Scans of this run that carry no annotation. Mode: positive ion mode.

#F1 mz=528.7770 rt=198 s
93.069:0.5
109.069:0.7
124.112:1.1
126.128:0.6
161.135:0.5
175.039:0.7
207.070:1.0
255.214:0.7
416.353:3.1
417.352:1.0
447.757:0.8
456.201:0.8
457.208:5.7
457.713:3.2
458.210:1.5
462.746:0.9
463.256:0.6
471.221:0.6
519.773:3.1
520.264:4.5
520.767:1.4
528.775:100.0

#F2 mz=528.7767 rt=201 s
124.110:0.5
126.125:0.6
161.134:1.9
255.215:1.0
274.241:0.5
416.354:2.3
417.355:1.1
457.207:5.0
457.711:2.8
458.204:0.8
458.693:0.5
461.750:0.5
462.747:1.1
463.254:0.6
519.768:4.2
520.259:3.2
520.769:2.5
521.263:0.9
528.773:100.0

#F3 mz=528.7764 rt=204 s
95.048:0.9
98.029:1.0
127.040:1.0
147.121:0.7
161.133:2.3
230.146:0.6
255.215:2.1
256.214:0.7
273.229:1.1
327.806:0.6
416.353:2.1
417.359:0.9
456.186:0.6
457.208:4.3
457.717:4.4
458.195:0.9
479.135:0.7
519.770:5.7
520.255:3.6
520.773:0.9
521.259:1.1
528.774:100.0

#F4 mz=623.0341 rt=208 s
245.941:14.4
247.935:8.0
267.944:8.4
269.949:9.4
274.937:10.0
287.956:10.4
289.947:15.7
290.931:11.0
311.953:7.7
331.961:25.5
351.960:10.7
393.973:24.4
413.974:14.3
415.973:13.8
455.989:16.7
457.989:8.0
475.994:22.8
477.994:32.2
540.006:100.0
541.005:16.0
558.018:46.8
623.033:71.7

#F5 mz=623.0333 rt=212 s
125.992:8.3
245.943:8.2
247.937:6.8
267.949:6.9
269.942:6.8
274.936:7.0
287.951:6.8
289.944:13.1
290.930:10.2
331.959:18.8
351.966:8.3
352.948:8.3
393.971:21.6
413.974:17.6
415.976:7.9
455.990:14.6
476.001:15.8
477.992:32.0
540.005:100.0
541.005:14.9
558.013:26.7
623.034:64.4

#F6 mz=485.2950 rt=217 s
199.151:4.0
209.131:8.9
227.146:9.2
319.245:14.5
337.255:43.7
338.260:9.4
412.283:100.0
413.288:36.0
414.291:4.9
430.295:20.0
431.295:4.6
470.286:7.3

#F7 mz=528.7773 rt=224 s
138.054:1.3
255.216:1.3
261.036:1.0
273.085:1.0
367.144:0.9
416.369:1.0
417.373:1.3
447.740:0.8
457.204:7.7
457.707:6.3
483.238:0.8
486.233:0.8
519.776:4.3
520.261:4.5
520.763:1.8
526.737:1.0
528.774:100.0

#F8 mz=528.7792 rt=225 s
126.130:1.5
163.062:1.3
228.145:1.1
255.216:2.3
341.896:1.7
416.351:3.2
445.782:1.2
447.754:1.2
450.694:1.5
456.232:1.2
457.206:4.1
457.711:2.8
458.199:1.6
466.694:1.2
511.253:1.5
511.571:1.2
519.773:3.0
520.260:4.8
520.754:2.7
520.946:1.1
521.259:1.8
528.773:100.0

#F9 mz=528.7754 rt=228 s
95.076:2.7
122.096:1.6
123.119:1.8
146.057:1.1
147.115:1.3
234.021:2.1
323.165:1.2
347.304:1.8
375.090:1.7
382.198:2.0
417.359:1.7
457.207:12.7
457.708:4.9
458.203:2.0
463.230:1.5
499.229:1.3
519.775:6.0
520.266:2.0
520.771:3.6
528.773:100.0

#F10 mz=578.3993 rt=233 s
123.048:4.0
143.095:3.2
145.107:4.0
147.118:5.4
161.128:6.2
177.053:3.0
197.131:3.1
255.214:25.1
256.207:4.9
273.222:11.3
398.295:3.0
399.677:3.3
417.335:3.1
435.290:2.7
443.872:3.8
447.033:3.3
451.722:3.2
503.270:3.2
560.393:7.1
561.383:6.9
576.383:12.4
578.400:100.0

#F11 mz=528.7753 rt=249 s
161.135:3.0
353.113:2.5
383.319:2.8
402.268:2.3
416.355:1.6
457.220:8.9
457.717:3.8
499.487:2.3
519.273:2.1
519.772:3.7
520.256:4.1
528.771:100.0

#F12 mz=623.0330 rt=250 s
125.991:6.5
247.933:9.1
267.945:10.7
269.941:9.3
274.936:8.8
287.951:8.8
289.945:17.6
290.932:9.2
291.942:7.6
329.960:7.1
331.954:20.0
351.961:12.0
393.971:22.0
413.981:14.9
415.976:12.1
455.986:14.7
475.995:10.2
477.992:41.7
540.003:100.0
541.008:11.0
558.012:27.1
623.032:74.5

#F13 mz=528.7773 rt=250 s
121.097:2.6
127.033:4.5
131.086:2.6
145.046:2.6
161.139:2.0
175.104:2.5
257.109:2.7
327.713:2.9
417.346:2.4
419.196:2.2
425.453:2.7
457.208:14.2
457.699:6.2
458.223:2.4
492.362:2.6
519.775:2.9
520.264:1.7
520.757:1.7
528.776:100.0

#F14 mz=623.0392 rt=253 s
125.992:9.6
245.937:7.4
247.937:8.3
248.980:9.9
269.942:10.1
274.931:9.1
287.953:6.8
289.951:11.9
311.953:6.7
331.957:10.4
351.963:13.0
393.969:27.4
413.976:15.1
415.974:16.9
455.988:18.0
475.994:26.8
477.994:34.2
478.994:8.2
540.005:100.0
541.011:13.9
558.016:35.3
623.033:81.7

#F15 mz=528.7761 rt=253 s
121.066:3.3
129.068:4.1
139.009:2.9
151.120:3.3
161.131:7.3
255.216:4.0
372.134:3.3
395.028:4.0
416.354:6.9
457.212:5.5
457.712:6.9
458.209:7.1
463.262:4.8
497.158:2.5
498.009:3.3
519.781:6.2
520.267:6.2
520.760:4.4
526.345:3.3
528.776:100.0

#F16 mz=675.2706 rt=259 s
497.181:3.4
498.193:3.8
512.209:2.3
515.187:3.0
555.186:4.6
556.191:2.4
557.202:3.0
558.193:2.5
573.200:2.1
616.214:2.0
643.236:13.8
644.248:18.0
645.250:12.1
646.237:4.2
647.250:2.4
657.257:9.3
658.252:6.5
659.255:5.4
660.243:16.4
661.251:3.9
662.240:4.6
675.264:100.0

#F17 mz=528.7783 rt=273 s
193.151:3.9
207.149:4.0
281.135:3.8
378.071:3.6
444.181:3.6
457.207:14.4
457.708:10.6
458.209:2.6
464.768:4.9
499.234:3.2
520.758:4.2
526.286:4.6
528.774:100.0

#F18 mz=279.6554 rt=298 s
104.105:34.1
105.003:11.4
112.990:22.4
122.011:12.8
125.001:38.2
126.003:11.1
130.998:21.0
136.933:34.1
149.016:15.7
162.948:39.1
165.009:14.3
166.064:27.4
171.036:15.7
181.031:24.8
184.075:54.0
190.968:20.1
209.080:9.6
216.984:44.3
217.999:16.6
240.102:100.0
241.101:17.2
258.038:10.8

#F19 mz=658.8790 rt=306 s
314.280:11.0
317.898:8.4
340.130:7.8
416.357:8.4
485.194:4.9
486.191:5.3
508.197:5.9
518.752:5.3
543.573:7.4
547.459:8.2
587.325:6.3
658.878:100.0

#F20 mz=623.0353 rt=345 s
245.939:7.9
247.942:7.4
287.948:12.3
289.949:17.4
290.931:9.8
291.940:8.0
311.952:11.3
329.959:8.8
331.958:26.3
333.947:7.4
351.960:10.2
391.973:8.0
393.970:19.0
413.974:13.8
415.972:15.0
455.989:28.8
475.991:16.2
477.989:37.2
540.004:100.0
541.012:8.4
558.017:27.1
623.031:76.2

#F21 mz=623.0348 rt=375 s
125.991:9.7
204.976:10.9
245.939:11.8
246.922:8.4
269.939:13.6
287.949:13.8
289.952:10.4
290.933:8.5
331.956:28.6
351.963:8.5
352.951:9.2
373.965:9.2
393.971:26.1
413.986:9.5
415.969:20.6
455.993:21.0
475.995:16.7
477.991:33.5
540.007:97.1
541.009:18.1
558.023:30.3
623.032:100.0

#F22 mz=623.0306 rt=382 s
247.942:8.1
269.940:8.9
274.937:9.6
287.953:11.0
290.928:11.4
291.944:8.2
329.962:10.8
331.960:15.7
351.952:11.6
373.962:9.7
393.970:22.8
395.961:7.6
413.970:10.9
415.971:18.2
455.984:14.2
475.988:22.5
477.990:32.1
540.003:100.0
541.007:11.6
558.013:35.0
559.016:7.7
623.032:82.4

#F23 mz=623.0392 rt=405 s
245.940:15.2
247.934:9.8
266.993:7.4
289.953:10.4
290.931:9.6
291.941:11.0
311.945:7.6
331.958:12.3
349.969:10.3
351.962:18.2
353.964:8.9
373.963:8.8
393.974:20.4
413.979:15.4
415.978:7.8
455.984:13.2
457.983:8.9
475.994:15.9
477.986:40.8
540.005:100.0
558.017:36.0
623.035:84.0

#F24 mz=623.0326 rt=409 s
265.952:9.1
267.947:8.2
269.945:7.6
274.939:7.0
287.948:10.3
290.930:9.9
291.941:7.3
292.925:11.2
331.958:11.2
351.964:8.9
393.974:19.8
413.987:9.8
415.974:15.2
455.991:12.1
475.996:20.7
477.994:32.0
538.254:11.1
540.006:100.0
541.010:7.4
558.017:28.7
565.242:11.4
623.033:63.7

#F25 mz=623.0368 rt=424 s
245.940:21.7
267.949:8.9
269.945:17.2
274.944:8.6
287.950:7.6
289.951:10.0
290.932:11.5
311.947:7.7
331.956:25.2
351.963:14.6
373.962:7.7
393.973:23.8
413.981:18.6
415.979:17.1
455.986:27.8
475.993:29.5
477.994:44.9
478.986:12.7
540.004:100.0
540.998:14.4
558.014:52.3
623.030:85.1

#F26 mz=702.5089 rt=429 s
113.001:11.2
135.121:8.5
159.108:7.0
226.141:7.6
261.229:9.5
263.238:14.3
314.277:9.7
327.287:7.8
451.209:7.8
533.203:6.8
567.268:9.1
571.483:7.4
573.488:100.0
574.486:54.3
575.494:35.1
576.514:8.3
595.472:26.4
617.238:7.4
618.243:12.6
649.284:13.0
667.266:7.4
669.271:8.3

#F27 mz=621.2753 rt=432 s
245.941:11.8
287.949:13.8
289.947:9.1
331.957:10.0
349.970:8.4
351.960:7.6
353.964:10.3
393.971:22.5
413.978:17.6
415.970:10.2
455.987:15.0
475.993:24.4
477.992:19.7
533.255:11.0
540.005:100.0
541.006:8.2
558.016:38.9
561.246:38.5
562.253:16.3
593.271:25.9
594.283:9.1
621.272:89.1

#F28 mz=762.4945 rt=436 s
93.063:9.5
125.001:8.6
137.057:22.1
147.119:10.9
184.075:100.0
203.186:10.9
213.164:14.3
231.177:14.3
249.184:21.6
250.191:9.9
277.181:73.1
278.179:21.4
282.285:8.4
295.198:13.4
313.280:14.5
351.217:8.4
575.499:9.7
589.448:44.1
590.440:14.7
621.472:8.8
622.472:14.3
643.531:9.7

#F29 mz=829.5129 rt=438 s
315.100:9.9
425.181:16.0
465.213:10.4
519.292:69.1
520.284:21.9
591.310:14.9
633.362:11.6
648.377:10.7
701.423:11.0
703.402:100.0
704.411:25.5
705.396:16.1
743.429:53.9
744.437:23.9
745.442:10.3
755.445:11.6
783.465:76.5
784.468:31.7
811.493:15.5
812.492:13.8
827.494:17.2
829.513:16.9

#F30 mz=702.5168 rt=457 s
95.079:6.3
109.103:9.9
112.997:11.8
121.102:5.1
134.985:7.7
239.237:7.0
245.240:7.7
261.231:8.4
262.225:8.2
313.272:11.8
335.287:6.1
523.425:4.9
540.453:7.0
566.671:8.9
570.166:7.0
573.484:100.0
574.487:41.0
575.502:25.4
576.508:6.5
587.492:5.3
589.479:6.5
595.474:17.6

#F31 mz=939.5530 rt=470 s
497.187:4.7
556.200:100.0
557.201:52.7
558.199:20.9
559.201:4.7
569.204:6.1
574.205:9.1
587.218:5.4
597.199:4.5
629.228:43.1
630.227:23.8
631.227:10.6
661.254:20.4
662.254:9.3
663.251:4.7

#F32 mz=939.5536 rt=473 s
497.185:4.4
556.199:100.0
557.200:51.7
558.198:19.7
569.204:4.6
574.207:8.7
575.210:4.5
587.216:5.1
629.226:33.2
630.228:19.3
631.227:9.4
661.253:11.4
662.254:6.2

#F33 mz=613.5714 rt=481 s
95.084:11.0
105.067:7.2
107.084:8.3
109.102:21.6
121.099:23.2
123.119:16.0
135.118:13.5
147.118:12.6
149.136:12.5
159.118:9.1
161.135:12.4
173.130:7.8
201.167:9.9
203.180:12.0
214.168:11.3
259.242:14.4
271.235:9.3
285.257:9.3
421.385:7.2
489.451:7.2
531.486:7.8
613.570:100.0

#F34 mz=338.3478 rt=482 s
91.051:16.3
93.068:28.6
95.084:45.8
97.096:53.1
100.075:33.3
107.083:47.9
109.101:26.6
111.084:28.7
114.091:29.9
121.101:48.1
125.096:20.6
128.108:18.0
135.117:29.2
149.134:18.7
254.276:17.7
268.265:22.1
282.286:19.5
296.328:43.5
303.306:93.4
304.307:29.1
321.318:100.0
322.319:24.3

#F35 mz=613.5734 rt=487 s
93.067:14.9
95.084:19.0
107.084:21.3
109.097:28.3
119.088:25.1
121.099:12.4
123.117:28.5
133.100:16.9
135.117:31.5
137.135:15.3
145.102:12.5
147.120:26.4
149.133:19.5
161.135:17.8
163.149:13.5
175.152:11.2
185.135:12.6
189.165:18.7
215.180:12.7
217.195:13.1
327.311:11.5
613.568:100.0

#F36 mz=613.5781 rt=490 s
93.066:17.2
95.080:26.1
105.069:26.8
107.083:19.2
109.099:23.0
121.103:36.4
123.119:19.7
135.117:27.6
145.097:20.8
149.131:15.8
161.132:26.9
175.147:16.8
177.165:19.6
187.149:18.7
191.176:18.5
215.184:25.0
217.193:29.8
243.211:14.6
313.279:14.2
367.341:19.9
421.383:25.7
613.572:100.0

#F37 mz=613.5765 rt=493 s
95.082:80.4
105.069:42.0
107.085:45.2
109.101:44.4
119.084:61.9
121.102:100.0
123.119:34.1
133.103:63.8
135.118:35.8
137.131:36.0
145.104:37.8
147.119:62.9
149.131:65.1
161.137:41.2
163.147:35.2
203.184:38.2
215.179:39.0
259.214:51.2
261.226:58.6
335.261:57.4
337.276:41.6
595.467:57.6

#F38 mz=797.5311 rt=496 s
243.084:6.6
335.262:8.7
519.293:100.0
520.293:29.6
521.297:6.0

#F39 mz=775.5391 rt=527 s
297.155:7.1
325.143:10.0
326.157:10.2
342.166:5.1
344.174:9.4
345.185:5.9
497.311:8.4
498.314:11.6
519.295:26.5
520.292:10.2
528.065:9.6
660.407:9.2
661.406:16.1
662.400:11.0
775.535:100.0

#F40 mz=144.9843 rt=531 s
103.954:30.8
105.955:11.7
121.965:100.0
122.967:8.4
123.965:32.1
131.962:20.3
133.959:6.3
144.985:4.0

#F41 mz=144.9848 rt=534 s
103.954:22.5
105.954:8.3
121.966:100.0
123.964:25.2
131.962:20.4

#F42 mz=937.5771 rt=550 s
253.139:26.5
400.164:7.0
404.202:48.7
405.201:15.6
431.191:9.2
432.195:26.8
460.193:10.0
491.207:6.3
492.217:47.9
493.223:12.9
523.234:58.7
524.244:12.2
539.241:9.4
540.237:8.4
567.229:7.1
599.256:52.5
600.252:11.6
609.238:15.1
627.251:100.0
628.253:37.0
629.251:10.1
659.270:14.8

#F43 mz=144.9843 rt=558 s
103.955:24.2
105.952:5.9
121.966:100.0
123.966:22.5
131.964:13.5
133.962:4.3

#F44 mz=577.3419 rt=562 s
186.950:6.5
240.963:100.0
241.972:6.5
242.963:40.3
250.161:5.4
409.153:30.5
410.144:8.7
411.149:33.1
575.418:9.3
577.341:47.2

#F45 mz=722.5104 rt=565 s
327.080:8.6
383.142:14.4
384.143:5.3
439.200:49.0
440.198:6.8
495.262:100.0
496.267:31.9
497.268:6.9
551.325:77.1
552.329:35.4
553.332:7.0
607.386:39.2
608.387:18.0
663.447:7.5
664.449:5.1
685.435:77.6
686.434:12.0

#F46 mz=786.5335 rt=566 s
122.096:23.4
123.091:30.0
124.086:100.0
125.090:11.2
327.082:4.1
383.142:6.0
439.201:25.3
440.206:6.8
495.264:80.6
496.267:23.4
497.267:4.1
551.325:50.3
552.330:23.6
553.329:6.5
607.383:28.8
608.388:13.6
663.450:4.0

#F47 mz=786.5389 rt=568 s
122.094:20.1
123.090:18.7
124.086:100.0
125.085:11.6
383.138:6.5
439.204:11.2
495.261:34.9
496.266:12.7
551.323:22.3
552.326:14.0
607.387:15.4
608.383:4.9

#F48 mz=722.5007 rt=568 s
383.144:4.6
439.201:13.7
440.209:5.3
495.261:60.7
496.267:18.2
497.275:4.6
551.322:47.6
552.329:21.7
553.324:6.6
607.386:20.0
608.390:7.6
663.447:4.8
685.433:100.0
686.432:18.1

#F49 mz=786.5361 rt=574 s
122.093:5.6
123.090:15.6
124.087:100.0
125.085:7.6
495.271:10.0
496.266:4.3
551.320:8.3

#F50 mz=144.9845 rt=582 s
103.954:19.4
105.954:8.6
121.966:100.0
122.970:4.7
123.965:42.2
131.964:14.6
133.960:6.4

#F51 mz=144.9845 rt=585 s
103.955:34.6
105.952:7.1
121.967:100.0
123.966:20.0
131.963:26.9

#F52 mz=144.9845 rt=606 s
103.955:21.4
121.966:100.0
123.964:33.1
131.963:15.5
133.958:5.6

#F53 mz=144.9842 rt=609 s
103.953:20.6
105.948:9.1
121.965:100.0
122.967:8.3
123.965:27.4
131.960:20.6
133.956:8.0

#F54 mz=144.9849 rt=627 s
103.954:23.8
105.956:6.2
121.965:100.0
123.965:31.6
131.962:17.7
133.959:5.1

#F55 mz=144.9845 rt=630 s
103.954:14.5
105.952:7.8
121.965:100.0
123.965:21.6
131.962:11.7
133.961:5.5

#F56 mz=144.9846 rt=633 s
103.955:20.7
105.950:4.1
121.965:100.0
123.965:26.8
131.962:12.7
133.958:5.8

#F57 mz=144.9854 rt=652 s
103.952:28.6
105.952:5.8
121.964:100.0
122.969:5.2
123.963:27.8
131.962:12.1
133.957:4.5

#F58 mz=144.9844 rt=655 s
103.953:23.4
121.965:100.0
122.965:5.3
123.964:34.1
131.960:17.4

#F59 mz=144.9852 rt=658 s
103.952:20.8
105.951:7.3
121.965:100.0
123.965:32.9
131.959:19.1

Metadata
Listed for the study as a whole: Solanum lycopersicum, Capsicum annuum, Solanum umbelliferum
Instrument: micrOTOF-Q II
Run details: extract: ethyl acetate:methanol:water 2:2:1
Data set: 3D Nightshades MTQ
MassIVE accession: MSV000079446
